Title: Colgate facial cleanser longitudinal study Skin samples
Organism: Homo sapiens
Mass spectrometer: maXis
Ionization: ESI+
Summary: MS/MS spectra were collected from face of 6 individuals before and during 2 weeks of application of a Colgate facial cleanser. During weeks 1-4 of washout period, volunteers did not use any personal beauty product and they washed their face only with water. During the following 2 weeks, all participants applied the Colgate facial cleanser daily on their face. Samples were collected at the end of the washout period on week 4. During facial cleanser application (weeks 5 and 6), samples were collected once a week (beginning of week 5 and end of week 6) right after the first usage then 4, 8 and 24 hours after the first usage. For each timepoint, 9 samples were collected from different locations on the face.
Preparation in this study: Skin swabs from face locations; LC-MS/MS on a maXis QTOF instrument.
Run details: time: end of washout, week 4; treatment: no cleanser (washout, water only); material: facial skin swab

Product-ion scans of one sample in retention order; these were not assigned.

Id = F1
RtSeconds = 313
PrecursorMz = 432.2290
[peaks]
* 119.0708,593
* 119.0894,1000
* 120.0905,153
* 135.0607,231
* 135.0845,212
* 163.0087,145
* 177.1001,140
* 185.1437,103
* 229.1721,121
* 281.0854,181
* 281.1208,109
* 281.1460,283
* 291.1615,128
* 311.2010,107
* 351.1255,147
* 355.2090,150
* 366.1438,143
* 415.1573,365
* 415.2211,708
* 416.1666,157
* 416.2160,283
* 417.1690,98

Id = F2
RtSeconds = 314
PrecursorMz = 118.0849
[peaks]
* 77.0030,187
* 97.4187,40
* 118.0841,1000

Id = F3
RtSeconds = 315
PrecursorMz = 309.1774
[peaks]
* 81.0687,192
* 85.0977,136
* 95.0793,280
* 109.0849,262
* 165.1008,215
* 165.1738,221
* 171.1181,89
* 183.0947,207
* 183.1276,218
* 183.1686,1000
* 184.1678,445
* 187.1127,103
* 215.1834,180
* 227.1788,150
* 231.1778,186
* 251.2286,145
* 275.1718,159
* 307.2046,83

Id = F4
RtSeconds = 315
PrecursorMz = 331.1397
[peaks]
* 90.0419,420
* 100.9865,240
* 130.0569,265
* 148.9650,1000
* 148.9965,480
* 166.9859,470
* 185.1543,240
* 191.1454,285
* 191.1751,445
* 204.1910,235
* 257.1285,355
* 267.2497,195
* 294.2708,285
* 307.2162,220
* 313.1805,260
* 313.2472,260
* 329.2613,195

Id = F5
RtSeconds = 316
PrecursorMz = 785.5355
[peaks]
* 185.1052,144
* 268.2368,246
* 268.2650,1000
* 268.2940,417
* 269.2349,92
* 269.2675,421
* 270.3044,92
* 275.2726,105
* 282.1927,86
* 288.2503,88
* 371.3133,544
* 371.3416,452
* 371.3800,746
* 372.3134,123
* 417.2642,97
* 437.2110,217
* 438.2654,91
* 455.4174,115
* 607.4068,100
* 739.4307,113
* 749.4858,96
* 750.4639,128

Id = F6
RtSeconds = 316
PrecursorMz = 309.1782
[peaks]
* 85.0574,326
* 95.0898,286
* 109.0990,286
* 121.0619,264
* 137.1015,322
* 153.0996,256
* 181.0726,366
* 183.1720,1000
* 183.2012,242
* 184.1454,291
* 193.1450,326
* 195.0957,225
* 207.1076,353
* 207.1381,198
* 233.1125,300
* 250.2411,379
* 257.0137,216
* 279.2609,247
* 289.1603,247
* 291.2079,194
* 291.2490,225
* 307.2323,577

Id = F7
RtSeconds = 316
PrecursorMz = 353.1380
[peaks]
* 86.0720,513
* 101.0597,654
* 113.1011,590
* 129.0388,654
* 161.1276,654
* 171.0993,667
* 172.1523,1000
* 187.1249,205
* 209.1737,513
* 227.2056,756
* 242.1049,641
* 275.7078,231
* 288.1648,833
* 291.1745,192
* 293.1277,679
* 305.1589,244
* 315.2821,641
* 317.2441,308
* 319.2119,692
* 338.2208,487
* 351.1910,1000
* 351.2423,615

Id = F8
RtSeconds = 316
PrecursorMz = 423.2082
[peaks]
* 109.0924,349
* 111.1252,505
* 135.0794,816
* 136.0664,486
* 163.1122,707
* 181.0507,468
* 183.2038,734
* 185.0376,367
* 205.1841,459
* 241.1498,449
* 249.1361,651
* 268.1190,495
* 285.0338,339
* 291.2080,477
* 353.2666,715
* 369.1728,541
* 374.1533,339
* 400.1181,615
* 400.1547,441
* 406.3116,1000
* 421.2091,413
* 421.2770,559

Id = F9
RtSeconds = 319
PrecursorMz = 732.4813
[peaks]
* 142.1207,1000
* 166.0584,238
* 177.0587,220
* 178.1193,158
* 203.0979,199
* 247.0564,173
* 267.2297,199
* 279.1170,155
* 289.1457,158
* 307.1346,170
* 313.1967,158
* 327.1384,161
* 364.1520,226
* 375.2110,276
* 392.1715,161
* 393.2550,185
* 418.1808,158
* 422.2874,164
* 450.2325,252
* 467.1633,170
* 487.2462,176
* 730.3636,188

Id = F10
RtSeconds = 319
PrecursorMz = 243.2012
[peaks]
* 109.0993,324
* 122.1064,257
* 183.1729,311
* 189.1344,241
* 226.2169,1000
* 227.1985,996

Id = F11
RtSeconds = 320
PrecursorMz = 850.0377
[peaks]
* 116.0575,65
* 175.9875,54
* 254.9650,70
* 317.9373,54
* 338.9999,54
* 339.9394,90
* 341.1274,76
* 400.1971,57
* 503.9413,54
* 507.4204,57
* 524.0009,85
* 543.9620,90
* 544.0169,54
* 584.9894,57
* 656.0159,76
* 656.0571,58
* 675.9850,216
* 676.0363,90
* 695.9835,81
* 807.9005,80
* 808.0024,1000
* 808.9973,141

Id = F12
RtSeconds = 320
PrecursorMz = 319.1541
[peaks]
* 93.0752,26
* 106.0498,88
* 108.0534,106
* 125.0686,108
* 155.1158,113
* 195.1423,119
* 205.0076,84
* 217.1561,104
* 231.1388,106
* 239.1996,1000
* 240.1996,117
* 249.1907,108
* 257.1913,93
* 259.1467,108
* 270.2678,113
* 301.2217,102
* 302.3078,93
* 317.1773,66
* 317.2104,46

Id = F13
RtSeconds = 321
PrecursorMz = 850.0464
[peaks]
* 155.9775,50
* 192.1614,52
* 206.9882,45
* 212.9382,46
* 233.1818,55
* 247.9418,47
* 254.9873,53
* 299.1471,68
* 299.9335,47
* 319.9352,52
* 325.2090,46
* 341.1389,85
* 470.9558,54
* 563.9575,126
* 656.0005,55
* 675.9861,125
* 807.8367,46
* 807.8759,49
* 807.9955,1000
* 808.9985,235
* 829.0548,47
* 850.0493,286

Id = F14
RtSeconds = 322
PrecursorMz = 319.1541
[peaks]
* 95.0889,331
* 120.1033,213
* 198.1805,222
* 209.0743,364
* 228.2385,209
* 235.1295,230
* 239.1984,703
* 249.1508,197
* 252.2713,180
* 264.2786,193
* 265.2596,234
* 282.2618,1000
* 282.2913,343
* 283.2745,410
* 298.1761,272
* 299.2944,213
* 300.2490,230
* 300.2902,381
* 300.3063,556
* 301.2917,431
* 317.1666,230
* 317.1882,209

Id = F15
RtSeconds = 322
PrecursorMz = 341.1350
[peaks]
* 125.0990,221
* 137.0964,238
* 144.9331,146
* 155.1010,149
* 163.0683,302
* 169.1025,185
* 169.1162,182
* 205.0752,231
* 231.1601,249
* 240.2509,345
* 244.2272,153
* 262.2264,221
* 301.1815,132
* 305.2122,139
* 305.2411,167
* 317.1778,171
* 321.2535,171
* 324.2030,192
* 324.3031,167
* 328.9870,160
* 339.2124,178
* 341.1385,1000

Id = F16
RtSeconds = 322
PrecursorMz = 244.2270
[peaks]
* 83.0466,126
* 165.1514,206
* 179.1771,160
* 183.1906,277
* 184.1855,157
* 185.1462,154
* 197.1435,180
* 205.1861,146
* 225.1348,109
* 225.1986,146
* 226.1850,171
* 226.2093,329
* 227.1880,1000
* 227.2111,837
* 228.2059,143

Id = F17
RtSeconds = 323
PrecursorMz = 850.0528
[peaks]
* 129.1015,78
* 238.9347,75
* 245.1504,70
* 250.8981,78
* 284.9195,78
* 299.9257,74
* 304.9814,74
* 307.1151,65
* 319.9640,82
* 348.0074,93
* 382.9904,65
* 391.1045,78
* 405.2724,69
* 431.9754,110
* 534.9847,91
* 659.4863,65
* 675.9797,65
* 808.0403,1000
* 808.0994,75
* 808.9691,78
* 809.0217,126
* 847.4939,66

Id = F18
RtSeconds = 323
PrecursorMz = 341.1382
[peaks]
* 111.0897,744
* 117.0267,939
* 121.1020,632
* 134.0727,612
* 147.1188,694
* 163.0699,714
* 171.0131,479
* 171.1128,714
* 183.1017,643
* 185.0874,990
* 223.1334,653
* 239.1296,734
* 261.1792,520
* 283.1598,490
* 291.2190,551
* 301.1428,500
* 307.2202,694
* 317.1719,1000
* 323.2384,520
* 339.1326,531
* 339.1787,744
* 339.2146,765

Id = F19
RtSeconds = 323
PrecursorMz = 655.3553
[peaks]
* 105.0679,704
* 175.1321,1000
* 191.1026,537
* 202.1593,528
* 241.0509,648
* 277.1005,519
* 283.1606,685
* 335.2212,537
* 341.1861,852
* 347.2130,556
* 367.1505,778
* 373.2271,621
* 374.2004,574
* 377.2157,528
* 455.2255,704
* 469.2750,528
* 471.3283,611
* 482.2074,574
* 498.3545,593
* 584.4182,574
* 639.3238,584
* 653.3398,879

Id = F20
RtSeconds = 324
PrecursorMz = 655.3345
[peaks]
* 111.0631,132
* 153.0892,118
* 163.0763,154
* 169.1007,116
* 173.0944,120
* 189.1293,123
* 206.9908,122
* 209.0859,167
* 216.0855,122
* 227.1293,116
* 267.1163,152
* 277.2373,129
* 320.9739,120
* 337.0970,221
* 338.1169,225
* 341.1427,350
* 342.1281,129
* 345.2228,185
* 399.2160,120
* 569.3451,123
* 653.3810,172
* 655.3417,1000

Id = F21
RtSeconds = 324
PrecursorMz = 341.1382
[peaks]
* 149.0530,203
* 163.0719,79
* 205.0632,47
* 211.1582,137
* 215.1221,132
* 222.1278,113
* 237.1344,42
* 240.2335,179
* 253.2189,153
* 265.1003,79
* 299.1623,32
* 303.2286,95
* 307.2316,142
* 312.1873,168
* 319.1772,195
* 323.2167,218
* 324.2790,218
* 339.1101,226
* 339.2330,71
* 339.2893,203
* 341.1360,1000

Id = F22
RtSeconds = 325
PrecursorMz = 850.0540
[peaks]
* 126.1004,132
* 248.9241,138
* 304.9790,198
* 320.9294,157
* 381.0009,151
* 437.1803,143
* 451.9715,166
* 456.9659,157
* 457.0084,170
* 532.9713,140
* 533.0156,230
* 534.9291,236
* 534.9514,309
* 535.0144,845
* 535.9908,168
* 537.0215,379
* 563.9809,160
* 676.0013,281
* 807.9019,177
* 808.0226,1000
* 809.0102,172
* 850.0629,487

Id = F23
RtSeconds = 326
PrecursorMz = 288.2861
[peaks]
* 95.0896,248
* 109.1084,543
* 150.1338,307
* 153.0999,209
* 160.0853,252
* 179.1369,197
* 200.1452,429
* 213.1216,256
* 213.1539,153
* 228.2470,213
* 235.0579,157
* 236.1953,248
* 236.2259,197
* 240.2756,224
* 241.2750,193
* 242.1901,197
* 242.2661,185
* 248.1363,260
* 252.2565,445
* 253.2545,256
* 270.2845,1000
* 286.2760,205

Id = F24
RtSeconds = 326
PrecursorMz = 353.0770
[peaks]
* 109.0994,234
* 121.1050,89
* 129.0963,272
* 137.1314,288
* 142.0948,86
* 191.1848,191
* 195.1422,195
* 216.0154,179
* 236.1413,183
* 237.1095,144
* 253.1381,163
* 263.1891,198
* 284.1306,249
* 300.0516,288
* 322.2149,241
* 323.1595,179
* 351.1986,253
* 351.2354,444
* 353.0759,1000

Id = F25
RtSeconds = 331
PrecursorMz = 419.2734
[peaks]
* 104.0705,800
* 109.1011,988
* 123.0401,588
* 161.0649,941
* 208.1542,753
* 212.1672,553
* 212.9291,671
* 215.0869,576
* 246.1612,659
* 251.1333,635
* 251.1466,883
* 261.1284,812
* 289.1360,1000
* 303.1624,764
* 327.2802,706
* 355.0888,623
* 357.2963,565
* 379.1531,588
* 398.1704,906
* 399.1588,883
* 417.1935,753
* 417.2579,788

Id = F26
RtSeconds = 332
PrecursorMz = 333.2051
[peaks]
* 113.0590,157
* 125.1242,130
* 149.0593,540
* 150.0591,174
* 173.1375,237
* 189.1307,149
* 200.0357,196
* 213.1174,168
* 217.1405,91
* 221.1236,138
* 232.9740,143
* 237.2235,69
* 263.0904,157
* 269.7812,138
* 272.2873,116
* 278.2119,107
* 286.1537,132
* 291.2365,124
* 308.2033,96
* 331.1424,121
* 331.1952,245
* 333.2089,1000

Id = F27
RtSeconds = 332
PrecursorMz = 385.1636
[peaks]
* 118.0515,270
* 127.0839,211
* 133.0905,380
* 142.9370,186
* 151.0919,304
* 153.0982,228
* 169.1203,240
* 195.1623,207
* 245.1450,198
* 245.9863,270
* 254.1008,207
* 267.2094,300
* 275.1957,253
* 282.2742,1000
* 282.3216,219
* 283.2651,228
* 295.1932,203
* 305.2003,203
* 305.2415,224
* 351.2170,257
* 369.2678,413
* 383.2630,300

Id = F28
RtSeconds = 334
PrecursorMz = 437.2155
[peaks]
* 89.0668,11
* 95.0820,10
* 100.0757,10
* 109.0591,13
* 137.1052,15
* 173.0975,11
* 189.1179,12
* 225.1177,11
* 245.1247,10
* 249.1301,11
* 288.1956,14
* 289.1353,11
* 293.1999,11
* 333.1673,21
* 334.1895,18
* 339.1556,10
* 395.1459,21
* 413.1335,30
* 430.9471,11
* 435.2737,21
* 435.3170,27
* 437.2189,1000

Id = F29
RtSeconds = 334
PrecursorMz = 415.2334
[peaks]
* 99.0476,22
* 101.0590,25
* 129.0520,25
* 133.0623,33
* 135.1197,20
* 143.1047,23
* 146.0780,17
* 149.1291,20
* 153.0867,16
* 167.1085,17
* 201.1132,332
* 202.1150,23
* 215.1279,49
* 233.1439,20
* 252.1690,20
* 263.1321,33
* 269.1701,20
* 277.2712,19
* 281.1474,18
* 287.1866,77
* 317.1291,16
* 415.2345,1000

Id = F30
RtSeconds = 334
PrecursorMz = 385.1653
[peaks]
* 107.0836,44
* 159.0761,121
* 195.1320,50
* 228.1296,51
* 245.1442,40
* 248.2463,33
* 249.1143,43
* 267.2299,150
* 268.2364,26
* 270.1822,53
* 291.3509,36
* 305.2089,73
* 305.2711,35
* 309.2824,35
* 311.0594,36
* 319.1468,51
* 341.2482,30
* 366.2884,31
* 369.2385,33
* 369.2681,129
* 383.3374,40
* 385.1626,1000

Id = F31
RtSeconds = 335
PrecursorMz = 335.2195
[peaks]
* 107.0908,586
* 203.1351,451
* 209.1783,406
* 226.2274,451
* 227.1451,658
* 239.1276,432
* 268.0844,279
* 277.2299,541
* 299.2431,442
* 299.2831,279
* 300.0927,369
* 317.1493,324
* 319.2178,297
* 333.1301,306
* 333.2046,495
* 333.2599,252
* 333.2993,369
* 333.3304,1000

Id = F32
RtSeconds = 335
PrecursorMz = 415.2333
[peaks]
* 104.0717,55
* 129.1041,70
* 177.1410,59
* 179.1047,43
* 181.1187,53
* 183.1025,53
* 197.1183,68
* 201.1092,261
* 202.1124,97
* 215.1296,165
* 220.1429,92
* 231.0447,72
* 264.1353,63
* 269.1804,114
* 277.1845,51
* 287.1875,49
* 288.1854,110
* 357.1573,61
* 397.1304,72
* 413.0522,75
* 413.1454,55
* 415.2316,1000

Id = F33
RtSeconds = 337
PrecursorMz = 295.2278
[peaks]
* 107.9693,813
* 123.0791,384
* 135.1173,1000
* 138.1350,505
* 139.1146,571
* 161.1339,516
* 165.1197,341
* 179.1450,681
* 205.1882,582
* 207.0986,780
* 233.1927,538
* 235.1983,505
* 236.1283,615
* 242.1982,714
* 253.2200,418
* 254.0130,440
* 261.0972,615
* 275.2018,912
* 277.2127,989
* 278.2541,395
* 279.2333,461
* 293.2087,912

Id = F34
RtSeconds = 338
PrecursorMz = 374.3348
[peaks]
* 109.1036,32
* 125.0675,17
* 163.0889,17
* 168.0674,17
* 174.1172,15
* 195.0800,15
* 205.1174,25
* 235.1368,16
* 253.0282,19
* 255.2324,1000
* 256.2343,228
* 281.0486,17
* 291.1955,23
* 295.1935,17
* 314.2087,14
* 317.1788,16
* 335.1849,28
* 358.2214,21
* 360.1797,16
* 369.1623,19
* 372.2250,26
* 372.3039,44

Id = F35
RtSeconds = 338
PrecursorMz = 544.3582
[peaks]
* 125.0985,70
* 172.0350,41
* 184.0718,1000
* 212.9849,51
* 247.1753,41
* 250.1131,44
* 253.1340,60
* 257.1260,47
* 257.1919,44
* 265.1570,55
* 277.2239,41
* 299.1539,57
* 307.2021,44
* 309.2274,68
* 330.9569,44
* 387.2114,68
* 398.2161,48
* 403.2416,44
* 423.1502,54
* 449.2890,54
* 500.2086,42
* 542.3906,46

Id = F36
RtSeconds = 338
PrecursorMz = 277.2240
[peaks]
* 93.0722,544
* 105.0763,587
* 121.0965,652
* 135.1211,1000
* 137.1313,652
* 149.1370,576
* 165.1287,511
* 182.1250,631
* 183.1758,424
* 191.0923,891
* 194.9142,631
* 200.1444,761
* 221.1198,457
* 222.2042,196
* 230.0019,815
* 233.1298,522
* 233.1675,435
* 235.0879,413
* 243.1828,489
* 249.1855,533
* 259.0144,555
* 259.2368,555

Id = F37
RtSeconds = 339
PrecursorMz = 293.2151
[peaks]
* 95.0413,50
* 99.0768,58
* 137.0979,104
* 211.1477,76
* 212.1517,67
* 235.2124,122
* 238.0523,95
* 250.1871,73
* 257.2200,104
* 275.1873,137
* 276.1843,35
* 277.1550,67
* 291.1847,69
* 293.2109,1000

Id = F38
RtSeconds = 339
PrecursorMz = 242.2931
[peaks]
* 85.0649,305
* 111.0472,663
* 121.0999,663
* 125.0898,1000
* 129.0882,737
* 135.1161,674
* 139.1118,558
* 153.1231,631
* 163.1474,274
* 167.1415,495
* 177.1267,274
* 200.2022,758
* 201.2015,537
* 205.1303,358
* 205.1962,842
* 223.2043,695
* 224.2032,652
* 225.1544,431

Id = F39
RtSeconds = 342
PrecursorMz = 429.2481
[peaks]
* 89.0580,60
* 107.0713,58
* 133.0841,75
* 143.0724,17
* 155.1704,14
* 157.0848,14
* 177.1088,27
* 195.1222,239
* 197.1239,14
* 225.1467,15
* 247.1615,19
* 261.0352,20
* 261.1790,16
* 287.1170,20
* 310.2873,16
* 318.9167,23
* 349.2239,20
* 349.2914,1000
* 350.2965,198
* 351.3002,34
* 367.1379,16
* 403.1729,16

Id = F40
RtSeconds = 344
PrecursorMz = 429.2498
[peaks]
* 89.0626,45
* 98.9833,52
* 111.1212,33
* 133.0854,64
* 155.1665,29
* 165.0948,30
* 177.1103,57
* 184.0703,31
* 187.1267,30
* 195.1208,391
* 199.2036,63
* 205.1508,30
* 215.1427,34
* 223.1398,29
* 225.1485,36
* 261.1889,35
* 287.1809,30
* 315.1510,30
* 349.2939,1000
* 350.2994,225
* 367.1373,51
* 427.2168,34

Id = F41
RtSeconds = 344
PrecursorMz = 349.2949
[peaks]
* 89.0596,514
* 133.0911,752
* 151.0924,591
* 167.1096,476
* 178.9100,219
* 179.0979,1000
* 195.1216,610
* 203.1749,419
* 220.1756,429
* 243.1176,438
* 251.1300,629
* 253.2160,591
* 262.1713,476
* 278.1951,362
* 285.2530,514
* 303.2569,352
* 310.1739,476
* 313.1919,581
* 335.2854,429
* 347.1873,495
* 347.2157,943
* 347.2578,410

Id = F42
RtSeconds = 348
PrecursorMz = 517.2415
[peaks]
* 142.9368,9
* 184.0697,11
* 191.0619,7
* 231.1126,7
* 237.0743,9
* 237.1806,7
* 243.1556,9
* 260.2877,7
* 274.1028,7
* 274.1820,7
* 293.2101,8
* 305.2075,8
* 319.2341,10
* 397.2950,29
* 398.3035,9
* 413.2823,12
* 437.2741,10
* 437.3404,21
* 438.2922,7
* 480.3284,8
* 515.3721,12
* 517.2407,1000

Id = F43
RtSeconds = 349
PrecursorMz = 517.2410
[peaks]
* 89.0573,262
* 99.1184,276
* 125.1008,375
* 177.1077,271
* 194.0775,303
* 239.1472,439
* 257.0518,271
* 258.2304,412
* 261.1630,294
* 283.1812,290
* 315.1342,285
* 316.1940,326
* 369.2683,258
* 397.2901,742
* 437.2987,710
* 437.3249,1000
* 437.3648,995
* 438.3388,262
* 438.3662,326
* 515.3412,434
* 515.3936,448
* 515.5791,353

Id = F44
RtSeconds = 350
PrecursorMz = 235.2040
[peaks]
* 95.0954,124
* 107.0832,639
* 123.1130,331
* 135.1224,385
* 163.9858,112
* 191.1792,349
* 206.9881,302
* 211.9965,112
* 217.2054,1000

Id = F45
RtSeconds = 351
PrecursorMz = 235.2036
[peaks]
* 177.0844,172
* 213.0376,176
* 217.2080,77
* 231.0907,176
* 235.2017,1000

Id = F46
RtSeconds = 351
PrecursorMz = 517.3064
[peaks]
* 99.0453,59
* 133.0838,112
* 133.1052,39
* 149.0566,132
* 150.1315,40
* 177.1115,78
* 192.0818,43
* 193.0813,79
* 221.1399,43
* 243.2328,95
* 283.1718,208
* 307.1143,92
* 429.3205,37
* 437.3449,1000
* 438.3477,228
* 439.3523,59
* 455.3538,69
* 461.2576,41
* 499.3343,46
* 515.2527,41
* 515.2909,64
* 515.3689,70

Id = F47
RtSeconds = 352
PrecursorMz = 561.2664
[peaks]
* 89.0596,22
* 133.0843,53
* 243.2316,69
* 251.1677,24
* 287.2575,22
* 289.1593,23
* 291.1497,38
* 293.2070,33
* 327.1992,79
* 429.2398,23
* 437.2787,37
* 441.3203,45
* 442.3301,38
* 457.3156,38
* 481.3032,33
* 481.3707,441
* 482.3815,145
* 483.3840,53
* 537.2204,23
* 559.3167,39
* 559.3622,25
* 561.2681,1000

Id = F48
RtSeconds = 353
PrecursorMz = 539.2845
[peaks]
* 110.0729,73
* 135.1137,68
* 167.1041,69
* 183.1066,64
* 219.2170,79
* 227.9299,73
* 261.1276,60
* 265.0531,61
* 279.2404,68
* 293.2251,79
* 335.1792,74
* 339.2908,69
* 407.1939,66
* 459.2133,70
* 459.3283,1000
* 460.3354,92
* 483.2501,73
* 485.2332,74
* 498.4851,76
* 521.3381,75
* 525.4519,106
* 537.3244,86

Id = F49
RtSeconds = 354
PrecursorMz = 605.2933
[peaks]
* 89.0609,18
* 177.1106,36
* 181.1223,15
* 221.1363,13
* 239.0874,23
* 253.1008,12
* 265.1024,14
* 283.1163,16
* 287.2529,17
* 305.2019,17
* 335.2283,17
* 337.1023,25
* 371.2337,14
* 427.2957,12
* 485.3423,65
* 486.3530,18
* 487.3431,13
* 525.4037,179
* 526.4084,52
* 527.4009,17
* 603.3818,14
* 605.2936,1000

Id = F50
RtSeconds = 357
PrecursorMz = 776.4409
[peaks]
* 133.0853,132
* 169.0840,150
* 185.9477,153
* 233.0676,132
* 244.9379,242
* 281.1443,171
* 283.1280,142
* 285.0807,181
* 291.2265,173
* 309.1718,214
* 310.1303,171
* 311.2279,142
* 335.1823,165
* 393.2881,209
* 421.2233,173
* 482.2883,216
* 561.9718,204
* 589.3642,183
* 679.4628,1000
* 680.4605,534
* 684.4473,132
* 693.9868,537

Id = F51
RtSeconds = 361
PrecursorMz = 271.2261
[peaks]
* 97.1023,159
* 103.0747,209
* 111.0823,188
* 111.1208,171
* 123.1200,154
* 129.0943,180
* 138.1355,142
* 141.1615,178
* 151.1132,156
* 168.1079,168
* 193.1546,135
* 193.1984,163
* 205.1872,127
* 206.1965,221
* 211.0976,226
* 228.1974,147
* 233.1897,156
* 234.1944,250
* 236.2164,301
* 255.2395,142
* 269.2102,154
* 271.2223,1000

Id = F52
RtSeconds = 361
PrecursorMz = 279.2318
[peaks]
* 93.0700,103
* 95.0849,131
* 97.0961,131
* 105.0689,160
* 107.0848,82
* 109.1023,91
* 110.1013,125
* 111.0779,118
* 111.1162,87
* 135.1196,123
* 137.0935,82
* 149.0186,80
* 165.1245,123
* 179.1530,76
* 180.9916,71
* 181.1226,98
* 183.1349,76
* 217.0208,96
* 261.1529,73
* 263.2346,96
* 277.2136,78
* 279.2288,1000

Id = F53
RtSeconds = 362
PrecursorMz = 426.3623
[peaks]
* 109.1087,38
* 111.1178,36
* 111.9706,25
* 148.1154,26
* 149.1003,33
* 163.1453,41
* 173.1283,29
* 202.1688,28
* 205.1581,26
* 207.1323,28
* 207.1704,34
* 217.1199,37
* 281.2101,29
* 289.1390,27
* 307.2634,456
* 308.2648,55
* 317.2028,30
* 322.3116,630
* 323.3134,224
* 324.3245,23
* 424.2632,27
* 426.3581,1000

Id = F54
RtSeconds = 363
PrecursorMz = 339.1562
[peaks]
* 95.0842,92
* 137.1308,73
* 142.9357,62
* 163.1527,82
* 172.0490,83
* 191.1443,66
* 193.1624,94
* 201.1245,41
* 237.1517,55
* 241.1835,68
* 275.2119,109
* 277.2208,103
* 279.2212,75
* 281.1125,97
* 281.1739,47
* 293.2139,52
* 299.1724,66
* 303.1980,75
* 303.2483,74
* 337.1070,386
* 337.2116,88
* 339.1554,1000

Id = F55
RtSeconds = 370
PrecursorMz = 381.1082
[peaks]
* 127.0731,163
* 165.1177,126
* 174.0971,98
* 227.1291,194
* 234.1997,129
* 235.0977,132
* 239.1575,132
* 265.0979,102
* 265.2473,163
* 267.9721,206
* 291.1372,111
* 319.1809,123
* 319.2098,98
* 321.1730,200
* 321.2250,141
* 321.2676,126
* 338.1835,120
* 339.1578,129
* 341.1747,148
* 349.1732,166
* 379.2525,286
* 381.1069,1000

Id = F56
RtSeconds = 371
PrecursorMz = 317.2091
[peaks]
* 139.1506,42
* 149.0630,58
* 163.0746,67
* 175.1478,45
* 227.0389,38
* 257.2158,64
* 263.2411,51
* 266.1892,9
* 277.2094,29
* 281.2357,26
* 286.8466,38
* 291.0905,29
* 298.2231,32
* 317.2066,1000

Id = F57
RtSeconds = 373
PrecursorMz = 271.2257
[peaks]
* 85.1028,307
* 95.0897,152
* 97.0966,196
* 98.1055,162
* 109.0959,259
* 110.1094,268
* 111.1186,186
* 151.1568,210
* 176.1512,142
* 191.1876,155
* 207.1945,548
* 213.1638,164
* 217.1920,427
* 219.2125,205
* 229.2644,155
* 235.2120,558
* 236.2197,135
* 237.2204,290
* 252.2027,314
* 253.2233,1000
* 254.2280,295
* 255.2247,188

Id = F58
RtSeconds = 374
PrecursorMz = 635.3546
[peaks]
* 95.0485,57
* 177.1203,58
* 179.1385,54
* 184.0625,80
* 201.1627,62
* 253.2209,55
* 286.3123,60
* 293.1649,65
* 304.2292,53
* 337.0956,152
* 363.1762,60
* 365.1343,1000
* 366.1439,134
* 367.1490,54
* 379.1068,56
* 397.2904,65
* 401.1901,54
* 431.2682,61
* 607.3793,101
* 633.3113,103
* 633.4034,75
* 633.4402,126

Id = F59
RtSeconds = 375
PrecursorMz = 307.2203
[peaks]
* 114.1188,58
* 119.0879,46
* 133.0613,34
* 145.9601,12
* 153.1188,45
* 189.1585,46
* 240.1060,25
* 254.8677,34
* 285.0659,39
* 291.2266,43
* 291.2726,31
* 305.2492,26
* 307.2210,1000

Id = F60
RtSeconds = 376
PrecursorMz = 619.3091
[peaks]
* 160.1261,7
* 239.0869,24
* 239.1585,8
* 243.1156,11
* 265.0931,12
* 266.1118,9
* 283.1057,14
* 287.1460,15
* 305.2184,9
* 321.2447,11
* 335.1137,11
* 337.0971,8
* 499.3604,77
* 500.3649,31
* 501.3704,10
* 539.3554,14
* 539.4129,14
* 540.0140,14
* 540.3615,14
* 617.3113,8
* 617.3600,9
* 619.3157,1000
